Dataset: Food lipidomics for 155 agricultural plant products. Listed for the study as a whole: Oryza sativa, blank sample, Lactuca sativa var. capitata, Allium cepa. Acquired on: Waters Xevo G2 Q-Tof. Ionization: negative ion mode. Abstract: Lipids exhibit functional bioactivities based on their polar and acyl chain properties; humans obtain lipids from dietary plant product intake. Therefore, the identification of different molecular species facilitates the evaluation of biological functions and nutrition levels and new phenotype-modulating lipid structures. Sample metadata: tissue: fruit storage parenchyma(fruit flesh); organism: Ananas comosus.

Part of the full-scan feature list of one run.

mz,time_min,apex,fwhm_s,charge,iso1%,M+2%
215.935,0.59,2.3e2,2,-,-,-
116.010,0.60,6.4e2,3,-,-,-
109.039,0.60,4.2e2,4,-,-,-
260.933,0.60,2.0e2,3,-,-,-
111.005,0.61,5.9e2,3,-,-,-
116.004,0.62,5.4e2,4,-,-,-
332.955,0.62,4.1e2,4,-,-,-
319.947,0.62,3.3e2,5,-,-,-
322.955,0.63,1.9e2,4,-,-,-
290.991,0.64,5.6e2,6,-,-,-
222.906,0.64,4.0e2,2,-,-,-
143.952,0.65,2.3e2,3,-,-,-
332.949,0.68,4.9e2,9,-,-,-
111.011,0.68,4.4e2,9,-,-,-
142.882,0.68,1.9e2,3,-,-,-
221.896,0.70,4.4e2,5,-,-,-
322.963,0.70,3.4e2,3,-,-,-
183.947,0.70,2.3e2,12,-,-,-
226.958,0.70,1.9e2,3,-,-,-
100.936,0.71,2.4e2,4,-,-,-
333.956,0.71,3.6e2,3,-,-,-
337.053,0.72,6.2e2,5,-,-,-
192.021,0.72,2.5e2,5,-,-,-
324.708,0.73,2.6e2,7,-,-,-
133.041,0.73,2.0e2,6,-,-,-
155.955,0.73,1.9e2,5,-,-,-
275.021,0.78,4.4e2,10,-,-,-
116.006,0.79,4.2e2,8,-,-,-
289.021,0.79,3.9e2,5,-,-,-
344.909,0.79,2.7e2,3,-,-,-
322.715,0.80,6.1e2,15,-,-,-
221.904,0.80,5.0e2,4,-,-,-
275.025,0.83,3.1e2,6,-,-,-
135.022,0.84,2.1e2,3,-,-,-
222.911,0.85,4.8e2,7,-,-,-
223.901,0.85,2.8e2,7,-,-,-
148.050,0.86,2.0e2,5,-,-,-
290.994,0.86,3.5e2,5,-,-,-
137.011,0.86,2.1e2,4,-,-,-
260.934,0.87,2.1e2,4,-,-,-
